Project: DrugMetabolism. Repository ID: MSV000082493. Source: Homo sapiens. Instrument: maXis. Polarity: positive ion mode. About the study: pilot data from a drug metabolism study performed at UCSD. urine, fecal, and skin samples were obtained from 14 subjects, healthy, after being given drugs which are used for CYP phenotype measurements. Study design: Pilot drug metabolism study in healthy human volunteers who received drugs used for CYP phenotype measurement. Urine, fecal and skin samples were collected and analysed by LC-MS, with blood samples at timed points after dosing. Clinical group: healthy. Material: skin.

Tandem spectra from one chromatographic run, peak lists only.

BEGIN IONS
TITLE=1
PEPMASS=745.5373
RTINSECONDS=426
87.037 10
99.074 21
108.080 34
115.071 35
115.106 10
117.086 100
137.111 11
157.119 18
159.134 10
166.125 32
173.152 11
175.129 73
175.157 7
176.131 11
195.147 19
204.148 8
214.169 9
215.162 11
217.191 7
224.165 7
233.173 48
234.177 15
243.168 9
262.201 7
272.201 11
289.237 7
291.235 8
301.221 10
349.258 9
349.292 7
368.258 11
425.323 11
456.321 8
679.450 6
741.995 7
743.518 7
END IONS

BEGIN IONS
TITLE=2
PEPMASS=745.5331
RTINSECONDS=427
87.037 17
99.076 42
101.088 23
108.080 36
115.071 47
117.086 100
137.102 53
157.120 23
166.124 54
173.114 11
173.151 11
175.130 91
176.136 13
185.131 17
186.120 9
195.148 21
204.156 16
214.153 27
215.145 15
231.204 8
233.174 61
272.196 25
273.196 12
289.233 9
291.215 20
309.233 11
330.739 11
349.250 24
371.245 9
407.303 17
447.286 9
679.461 9
741.518 9
742.027 11
742.516 12
743.550 10
END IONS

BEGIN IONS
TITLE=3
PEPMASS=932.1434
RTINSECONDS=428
87.039 2
157.096 1
157.121 1
158.099 1
175.129 2
186.130 2
215.139 1
247.826 1
255.245 1
273.185 2
293.698 1
326.271 1
331.246 1
333.221 1
360.263 2
364.127 1
372.412 1
389.255 3
409.797 1
447.291 1
505.333 2
563.380 1
621.409 3
679.491 1
737.495 3
795.556 3
887.503 1
911.648 2
928.115 2
928.632 2
929.164 14
929.672 8
929.775 1
930.172 8
930.603 4
932.146 100
END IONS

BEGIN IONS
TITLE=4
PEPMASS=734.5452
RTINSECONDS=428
77.057 11
97.060 9
115.072 10
115.107 50
117.086 100
118.088 12
135.096 8
155.079 10
159.136 8
173.115 19
173.151 46
174.114 9
174.155 8
175.126 53
189.110 9
195.144 16
203.165 8
215.098 13
215.165 9
227.199 17
231.198 22
233.174 48
261.203 10
262.195 10
287.198 12
291.213 13
314.880 11
338.107 9
407.310 14
421.224 18
501.315 9
519.447 10
601.281 9
630.369 10
652.386 10
731.508 12
END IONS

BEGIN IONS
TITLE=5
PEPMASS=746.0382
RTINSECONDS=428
81.024 14
87.037 17
99.075 21
101.090 24
108.079 29
115.073 16
115.108 12
117.087 100
118.091 14
137.099 33
157.116 13
166.126 42
173.114 9
173.150 28
175.130 53
185.111 12
185.132 14
195.146 28
204.151 11
214.151 33
215.158 9
227.202 14
233.172 67
234.175 8
244.168 14
255.145 10
272.196 10
273.189 19
291.218 14
301.215 30
317.889 9
349.248 11
407.295 8
564.380 11
603.410 9
743.582 15
END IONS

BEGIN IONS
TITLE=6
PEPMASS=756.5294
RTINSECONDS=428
99.076 6
101.093 5
115.108 5
117.087 6
175.128 6
214.154 7
227.198 4
228.211 4
233.174 3
267.175 5
272.188 5
281.247 4
286.866 6
291.213 4
325.222 4
371.242 4
380.250 6
409.268 5
438.292 5
438.785 3
445.243 3
448.324 4
467.307 6
467.798 4
487.317 4
496.837 5
554.374 4
583.391 5
690.455 4
737.533 5
737.612 3
746.050 3
753.644 5
754.062 9
754.556 18
756.529 100
END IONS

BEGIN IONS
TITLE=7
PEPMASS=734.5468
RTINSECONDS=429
101.091 15
115.106 33
117.087 100
146.120 9
157.137 8
159.132 8
173.151 51
174.139 9
175.130 73
203.163 11
231.191 19
233.178 71
256.066 9
289.046 10
291.218 9
308.190 9
311.229 9
328.172 9
343.089 10
352.308 8
383.369 9
390.205 15
407.224 13
411.358 8
438.290 12
442.229 10
465.326 10
523.372 21
541.364 8
559.274 8
566.896 9
672.937 12
709.045 10
710.432 9
731.043 10
731.972 12
END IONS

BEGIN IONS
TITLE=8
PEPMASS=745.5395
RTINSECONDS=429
81.026 21
87.038 10
99.074 8
101.092 25
108.081 22
115.069 19
115.107 36
117.086 100
157.121 17
159.135 17
166.125 10
173.152 47
175.130 65
176.131 12
185.129 26
186.124 22
195.150 11
214.153 41
227.199 26
231.193 17
233.171 44
234.175 9
243.171 24
251.180 13
253.188 12
272.199 10
291.215 15
301.218 14
347.245 14
387.300 10
425.316 12
483.342 9
601.461 10
741.507 12
741.996 14
742.512 10
END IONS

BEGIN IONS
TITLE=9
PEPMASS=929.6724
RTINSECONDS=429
115.069 38
117.087 37
147.043 19
157.092 29
271.240 25
273.181 36
289.177 18
302.206 41
302.714 19
311.181 20
319.179 21
389.255 36
389.745 23
390.259 19
447.285 25
505.326 24
506.344 29
550.999 22
563.376 41
579.192 25
621.419 33
635.899 18
671.958 18
679.456 37
680.465 26
737.508 22
795.536 38
796.988 23
853.592 24
883.542 22
921.648 29
925.648 22
926.672 22
927.193 23
927.556 19
929.671 100
END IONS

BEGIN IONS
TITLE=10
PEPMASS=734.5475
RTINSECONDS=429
83.078 4
89.042 4
99.076 10
101.090 14
115.074 8
115.106 62
116.110 9
117.087 100
118.093 5
159.132 13
160.139 5
173.150 69
174.141 13
175.130 60
176.131 6
177.135 6
185.126 5
203.163 7
227.194 9
231.193 13
233.172 55
234.173 7
251.187 9
262.196 4
281.244 5
291.220 12
349.260 10
355.060 4
361.233 4
408.298 5
411.358 6
421.238 5
429.699 5
581.423 5
711.038 4
731.530 8
END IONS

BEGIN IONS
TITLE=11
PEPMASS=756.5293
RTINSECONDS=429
99.075 3
101.089 3
117.084 3
137.104 4
159.137 3
166.126 3
173.150 3
175.128 6
185.130 3
186.122 3
213.129 3
214.155 3
227.194 4
233.173 4
243.178 4
244.163 4
262.256 3
272.696 2
306.198 3
313.195 2
325.218 5
342.917 3
380.751 2
409.268 2
445.217 2
445.270 2
447.289 2
467.313 4
496.333 3
525.871 3
679.458 3
753.648 3
754.050 7
754.566 3
754.622 4
756.527 100
END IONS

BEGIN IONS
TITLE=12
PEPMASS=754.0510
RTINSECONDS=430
117.085 83
173.154 35
175.128 87
176.794 30
185.114 25
186.132 31
195.799 27
217.191 35
224.164 38
227.205 69
233.170 54
243.173 24
244.167 37
255.157 31
282.333 28
292.227 35
337.238 28
365.282 30
371.235 24
409.266 43
427.298 29
428.304 25
438.264 27
467.304 40
477.381 31
497.837 46
525.358 51
612.917 28
647.446 35
677.479 26
698.491 26
699.469 31
719.480 26
751.532 24
754.055 100
END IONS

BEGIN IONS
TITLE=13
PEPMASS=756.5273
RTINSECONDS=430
99.075 3
115.073 2
115.106 2
116.109 2
117.085 5
137.101 4
157.098 2
157.116 2
173.146 3
175.129 3
185.130 3
214.152 2
227.198 3
233.172 2
243.177 4
253.224 2
295.264 2
330.240 2
389.266 2
409.262 2
411.365 2
437.276 2
438.291 2
445.230 2
448.306 2
496.343 3
505.327 2
555.377 2
664.505 2
679.452 2
736.622 3
753.592 2
754.050 20
754.552 15
756.530 100
END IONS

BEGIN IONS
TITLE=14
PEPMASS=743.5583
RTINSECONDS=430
81.025 16
87.039 16
99.074 15
101.090 21
115.105 58
117.087 63
118.090 13
133.080 13
137.103 31
157.116 12
159.134 17
173.150 69
174.157 10
175.131 74
177.105 9
185.134 21
204.153 14
214.154 68
227.193 30
231.195 36
232.154 10
233.176 28
234.171 11
243.174 44
251.182 9
272.196 25
301.214 12
311.221 9
347.281 10
367.271 9
717.728 9
740.032 13
740.561 9
741.508 100
741.579 10
742.007 79
END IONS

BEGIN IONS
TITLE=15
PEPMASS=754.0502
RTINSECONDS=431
81.024 54
87.041 22
166.125 41
173.149 47
175.129 100
177.106 26
214.157 34
215.145 74
227.200 45
233.181 45
243.176 28
251.172 26
255.158 29
267.187 24
269.730 32
289.221 23
291.214 25
301.217 45
325.220 28
395.375 30
467.308 42
467.810 27
487.315 23
496.332 37
496.839 24
525.843 24
563.383 27
585.470 22
679.480 34
679.516 27
751.489 30
754.060 93
END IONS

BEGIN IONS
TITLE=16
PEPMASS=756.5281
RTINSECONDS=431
99.075 2
101.095 2
115.071 2
115.106 4
117.087 6
159.054 1
159.130 2
173.152 4
185.129 2
231.198 3
233.175 2
243.172 3
244.171 4
247.821 2
272.195 2
273.182 1
301.213 1
305.874 2
322.195 2
358.679 1
409.778 2
438.300 1
445.224 2
467.312 2
496.332 3
505.338 2
525.351 2
698.340 2
753.552 1
753.582 2
754.049 18
754.548 16
756.529 100
END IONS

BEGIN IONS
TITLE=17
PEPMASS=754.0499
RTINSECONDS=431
89.052 23
99.073 18
101.088 16
108.082 14
117.086 38
173.152 33
214.157 24
227.196 31
231.189 14
233.175 13
243.175 20
244.165 16
259.855 13
262.247 14
268.244 13
272.185 18
281.136 17
301.218 17
313.197 14
329.231 13
389.256 26
390.252 17
407.312 12
409.266 19
438.289 16
446.323 13
456.321 16
582.862 12
730.440 16
754.054 100
END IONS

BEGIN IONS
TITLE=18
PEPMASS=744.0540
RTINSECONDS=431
81.026 31
87.037 11
99.076 21
101.089 38
108.080 16
115.071 42
115.106 68
116.110 20
117.085 68
137.101 26
157.118 19
173.150 100
174.154 31
175.130 89
176.131 17
185.132 47
186.138 14
195.145 16
214.155 87
215.165 12
231.194 39
233.174 52
243.175 52
272.195 38
289.235 13
291.213 23
301.215 20
301.724 11
371.237 17
387.278 14
407.311 19
741.500 52
741.582 11
741.619 13
742.005 59
742.508 24
END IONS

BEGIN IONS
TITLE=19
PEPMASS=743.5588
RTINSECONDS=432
81.025 43
99.075 16
101.089 20
102.100 9
108.081 21
115.070 15
115.105 48
117.086 100
157.113 15
159.137 10
166.124 15
173.151 86
174.143 18
175.132 42
185.129 55
214.152 57
227.199 11
231.195 47
233.174 79
243.175 76
269.717 23
272.204 23
272.702 11
273.193 10
291.214 26
330.238 16
349.254 12
367.279 12
425.304 11
429.284 13
446.341 10
447.353 10
737.494 11
741.510 43
741.596 14
742.007 83
END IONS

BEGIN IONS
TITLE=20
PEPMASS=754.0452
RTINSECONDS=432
117.086 31
157.093 31
157.119 42
173.163 25
177.113 21
185.132 36
195.138 25
205.156 25
214.156 32
224.165 22
227.192 27
233.174 30
243.178 31
244.165 30
267.176 38
272.191 19
272.698 22
273.172 19
313.196 25
340.229 28
371.233 23
389.243 24
456.306 19
467.311 33
525.349 26
550.499 20
553.422 20
554.892 19
612.911 25
745.527 22
746.054 42
750.668 19
751.578 28
751.656 25
754.038 100
END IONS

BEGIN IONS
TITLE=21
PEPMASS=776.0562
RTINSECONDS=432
99.076 35
108.083 52
115.109 42
117.084 61
137.102 47
173.148 100
174.151 21
175.125 37
186.129 64
199.170 38
214.155 71
215.146 24
231.201 47
233.171 57
233.214 20
243.176 34
255.228 41
272.200 25
274.844 21
304.225 26
305.874 40
330.244 34
337.171 21
351.231 39
367.024 22
389.218 25
390.239 23
417.280 22
437.279 24
438.287 48
458.312 33
465.343 20
496.330 45
772.789 29
773.554 26
774.526 35
END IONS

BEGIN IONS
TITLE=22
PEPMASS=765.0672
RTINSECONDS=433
87.037 17
99.073 29
101.096 21
108.081 56
115.071 28
117.086 100
137.104 25
157.104 17
166.126 21
173.128 15
173.152 34
175.131 69
176.133 41
199.167 23
204.149 26
214.153 20
231.157 19
231.205 20
233.172 51
254.051 15
255.230 28
281.247 16
291.215 46
292.193 15
335.220 20
349.259 21
357.182 15
474.337 15
545.383 16
663.474 15
738.497 18
761.575 26
762.494 31
762.569 15
763.012 17
763.515 68
END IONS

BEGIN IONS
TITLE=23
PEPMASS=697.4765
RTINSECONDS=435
117.089 16
117.954 7
131.079 7
133.962 7
134.085 9
147.116 6
175.132 11
177.109 11
185.111 7
227.194 24
228.202 11
229.198 6
233.170 9
236.126 6
243.147 7
267.728 10
273.187 6
277.021 8
279.066 6
280.281 9
299.259 8
300.232 6
315.257 6
366.033 7
395.345 7
443.092 6
466.191 6
467.823 7
548.347 8
612.021 8
632.142 6
682.597 7
694.488 7
695.000 32
695.518 47
697.477 100
END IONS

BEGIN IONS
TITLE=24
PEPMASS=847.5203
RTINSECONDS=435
108.081 5
137.106 6
149.059 6
176.098 5
195.142 14
215.160 6
233.175 9
241.208 5
297.281 7
320.173 7
365.132 7
375.020 5
383.142 8
395.281 5
452.304 5
472.851 6
525.022 7
529.128 5
563.397 6
604.575 6
621.418 5
636.459 9
643.501 5
672.959 6
692.145 8
774.495 6
793.504 6
802.309 7
809.202 5
815.094 10
827.080 5
843.533 8
843.631 10
844.570 6
845.085 9
847.517 100
END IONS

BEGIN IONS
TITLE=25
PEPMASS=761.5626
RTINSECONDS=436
87.038 18
99.072 21
101.088 19
115.068 35
117.087 75
137.103 46
173.150 16
175.129 63
195.148 36
196.134 12
204.152 13
220.154 18
233.174 57
253.217 25
253.846 12
255.227 23
262.182 13
291.220 30
292.692 13
309.235 12
347.239 13
349.254 14
367.278 15
409.790 12
415.744 12
445.230 20
446.243 19
468.302 12
469.807 12
542.405 14
715.524 13
757.033 18
757.532 100
758.039 44
758.532 27
759.034 12
END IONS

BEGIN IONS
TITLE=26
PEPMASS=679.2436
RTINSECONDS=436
337.104 44
338.109 11
365.133 100
366.140 26
367.143 5
675.465 10
675.975 7
676.477 7
END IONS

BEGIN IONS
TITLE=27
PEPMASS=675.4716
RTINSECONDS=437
227.202 11
256.050 5
329.178 5
337.105 59
365.135 100
365.186 5
366.140 13
623.371 4
672.982 7
673.496 8
675.466 28
END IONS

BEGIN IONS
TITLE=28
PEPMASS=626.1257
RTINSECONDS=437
622.027 16
623.032 100
624.031 15
END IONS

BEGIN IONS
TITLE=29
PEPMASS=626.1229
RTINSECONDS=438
622.030 12
623.032 100
624.034 20
END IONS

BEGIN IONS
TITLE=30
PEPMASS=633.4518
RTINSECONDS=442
87.038 27
108.080 93
115.068 16
117.086 40
137.105 28
166.123 46
175.132 66
185.117 9
186.122 32
195.151 11
196.133 13
204.148 10
206.144 23
215.147 16
227.196 23
233.171 43
235.156 19
244.161 19
251.186 16
273.201 14
273.853 10
302.212 23
331.241 10
333.253 9
360.250 14
389.256 18
429.291 11
437.269 10
447.277 13
504.320 11
505.343 23
507.337 10
563.384 12
621.415 19
631.435 100
631.937 33
END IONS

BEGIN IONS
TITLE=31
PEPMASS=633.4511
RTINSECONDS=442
79.058 15
81.026 29
81.063 12
87.037 12
99.074 14
101.091 30
108.081 50
115.067 15
117.089 51
137.102 59
157.117 25
166.122 37
175.129 11
195.147 25
195.800 33
196.134 14
206.129 12
215.146 52
233.175 21
234.830 16
253.193 12
253.844 21
291.106 14
291.217 17
302.204 15
332.215 17
362.214 12
389.255 20
428.312 13
456.817 16
505.335 16
506.344 17
563.381 22
621.426 27
631.441 100
631.939 38
END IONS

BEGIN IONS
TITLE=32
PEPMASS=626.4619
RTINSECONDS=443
87.038 4
99.075 4
108.080 6
117.086 15
137.102 7
175.130 12
233.172 7
541.013 7
623.032 100
624.035 28
END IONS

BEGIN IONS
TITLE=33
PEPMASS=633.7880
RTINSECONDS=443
81.024 11
99.074 24
108.080 79
117.085 38
118.091 14
136.100 9
137.101 36
157.120 10
166.124 23
175.134 13
176.131 9
186.125 23
195.147 17
206.139 9
215.152 10
224.167 22
227.198 14
233.172 24
254.175 9
262.201 13
273.183 11
291.223 10
298.872 17
331.233 17
337.110 10
380.049 9
389.252 27
447.287 15
503.318 9
505.337 14
541.405 14
545.362 11
563.375 15
621.418 21
631.436 59
631.939 100
END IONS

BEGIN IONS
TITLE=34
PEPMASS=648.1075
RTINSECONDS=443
337.105 100
338.108 11
648.105 32
END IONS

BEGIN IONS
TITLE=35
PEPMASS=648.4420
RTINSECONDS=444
337.104 100
338.109 15
648.441 22
END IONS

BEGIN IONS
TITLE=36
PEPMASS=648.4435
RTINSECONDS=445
337.104 100
338.110 14
648.445 22
END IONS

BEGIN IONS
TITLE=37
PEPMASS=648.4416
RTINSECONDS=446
337.104 100
338.106 7
648.440 28
END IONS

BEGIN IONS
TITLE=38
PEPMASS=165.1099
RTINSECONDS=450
83.052 8
107.058 5
109.071 3
110.077 3
122.075 4
123.090 4
124.084 12
125.075 11
126.962 4
147.089 3
148.085 10
165.109 100
END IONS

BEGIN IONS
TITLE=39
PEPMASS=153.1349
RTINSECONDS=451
101.935 7
113.941 7
119.943 6
128.977 6
131.970 18
141.956 11
148.026 6
150.947 9
151.121 5
153.137 100
END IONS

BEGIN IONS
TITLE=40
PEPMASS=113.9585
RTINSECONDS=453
90.942 57
100.937 17
108.952 9
113.959 100
END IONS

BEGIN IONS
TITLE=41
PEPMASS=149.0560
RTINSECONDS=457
105.009 6
105.028 31
113.957 6
122.006 6
122.963 17
128.020 5
130.049 7
135.962 5
142.965 4
149.055 100
END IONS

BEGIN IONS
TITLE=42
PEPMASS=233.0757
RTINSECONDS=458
90.940 7
105.027 26
117.957 5
119.035 7
128.948 6
131.950 7
146.942 8
147.979 4
149.933 10
149.982 6
157.988 8
160.985 5
161.988 6
166.923 6
168.939 4
169.123 6
178.995 6
186.929 6
188.089 4
188.984 6
191.020 7
191.963 5
192.973 6
198.015 5
200.070 10
207.118 6
209.060 20
211.983 5
215.024 5
223.990 5
226.953 4
227.920 6
229.915 4
233.074 100
END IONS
